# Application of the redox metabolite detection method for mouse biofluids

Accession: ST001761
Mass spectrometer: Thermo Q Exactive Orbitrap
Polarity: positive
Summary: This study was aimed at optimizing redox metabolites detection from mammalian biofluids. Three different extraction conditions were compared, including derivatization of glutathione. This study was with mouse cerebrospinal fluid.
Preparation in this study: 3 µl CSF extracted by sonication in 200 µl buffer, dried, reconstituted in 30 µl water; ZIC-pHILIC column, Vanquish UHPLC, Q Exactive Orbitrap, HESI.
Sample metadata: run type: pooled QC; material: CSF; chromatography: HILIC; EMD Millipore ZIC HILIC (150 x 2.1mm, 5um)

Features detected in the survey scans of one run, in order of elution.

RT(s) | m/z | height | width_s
583 | 159.157 | 2.2e4 | 41
583 | 557.245 | 2.2e4 | 33
583 | 263.073 | 2.1e4 | 20
583 | 239.128 | 1.8e4 | 42
584 | 110.057 | 3.2e4 | 14
584 | 234.917 | 2.5e4 | 24
584 | 539.163 | 2.4e4 | 50
584 | 137.025 | 2.4e4 | 25
584 | 191.128 | 2.4e4 | 44
584 | 244.932 | 2.2e4 | 29
584 | 394.352 | 2.1e4 | 30
584 | 476.321 | 2.1e4 | 12
584 | 157.086 | 2.0e4 | 27
584 | 128.071 | 2.0e4 | 56
584 | 121.086 | 1.9e4 | 12
584 | 136.076 | 1.8e4 | 49
584 | 614.481 | 1.7e4 | 8
584 | 304.899 | 1.6e4 | 18
586 | 215.164 | 2.6e4 | 60
586 | 321.092 | 2.6e4 | 28
586 | 213.185 | 2.2e4 | 62
586 | 121.101 | 2.2e4 | 54
586 | 252.159 | 2.1e4 | 20
586 | 268.893 | 1.9e4 | 23
586 | 165.068 | 1.8e4 | 25
586 | 140.118 | 1.6e4 | 12
586 | 84.044 | 1.6e4 | 12
586 | 212.164 | 1.2e4 | 15
587 | 186.944 | 3.8e4 | 26
587 | 183.019 | 2.6e4 | 14
587 | 189.148 | 2.5e4 | 55
587 | 130.933 | 2.3e4 | 21
587 | 322.910 | 2.1e4 | 20
587 | 91.054 | 1.8e4 | 42
587 | 209.077 | 1.6e4 | 9
589 | 285.069 | 3.3e4 | 20
589 | 125.037 | 2.8e4 | 15
589 | 132.102 | 2.2e4 | 38
589 | 166.107 | 2.2e4 | 35
589 | 374.903 | 1.9e4 | 32
589 | 223.169 | 1.8e4 | 18
589 | 166.086 | 1.8e4 | 12
589 | 155.047 | 1.7e4 | 22
589 | 150.091 | 1.6e4 | 12
589 | 112.076 | 1.5e4 | 20
589 | 234.148 | 1.5e4 | 15
589 | 235.154 | 1.4e4 | 12
589 | 154.050 | 1.3e4 | 15
589 | 197.008 | 1.2e4 | 20
590 | 98.984 | 3.5e4 | 11
590 | 399.144 | 2.5e4 | 17
590 | 400.350 | 1.9e4 | 12
590 | 832.238 | 1.9e4 | 12
590 | 231.159 | 1.6e4 | 20
590 | 141.066 | 1.5e4 | 23
592 | 193.122 | 2.7e4 | 67
592 | 602.955 | 2.5e4 | 14
592 | 258.980 | 2.4e4 | 29
592 | 314.146 | 1.9e4 | 25
592 | 305.251 | 1.7e4 | 18
592 | 170.129 | 1.7e4 | 18
592 | 181.159 | 1.5e4 | 29
593 | 123.080 | 2.6e4 | 111
593 | 212.953 | 2.3e4 | 26
593 | 289.273 | 2.0e4 | 17
595 | 292.955 | 2.9e4 | 19
595 | 276.978 | 2.4e4 | 12
595 | 156.102 | 2.0e4 | 51
595 | 296.926 | 1.6e4 | 9
596 | 424.363 | 2.0e4 | 21
596 | 216.985 | 1.5e4 | 9
596 | 277.179 | 1.5e4 | 9
596 | 197.117 | 1.3e4 | 18
598 | 140.126 | 2.7e4 | 38
598 | 437.345 | 2.5e4 | 35
598 | 166.065 | 2.3e4 | 53
598 | 518.432 | 2.1e4 | 9
598 | 173.021 | 1.9e4 | 11
598 | 220.133 | 1.7e4 | 18
598 | 205.143 | 1.7e4 | 18
598 | 137.060 | 1.2e4 | 18
599 | 190.972 | 2.5e4 | 25
599 | 526.431 | 1.9e4 | 11
599 | 157.028 | 1.8e4 | 34
599 | 406.950 | 1.8e4 | 13
599 | 169.170 | 1.7e4 | 23
599 | 137.071 | 1.6e4 | 20
599 | 224.185 | 1.6e4 | 19
599 | 217.180 | 1.2e4 | 16
601 | 138.091 | 2.6e4 | 56
601 | 252.972 | 2.0e4 | 14
601 | 436.959 | 1.9e4 | 11
601 | 208.973 | 1.7e4 | 18
603 | 293.097 | 3.5e4 | 24
603 | 600.518 | 2.4e4 | 26
603 | 182.024 | 2.0e4 | 60
603 | 176.001 | 1.6e4 | 9
603 | 172.141 | 1.6e4 | 7
605 | 476.394 | 5.5e4 | 22
605 | 184.181 | 4.9e4 | 45
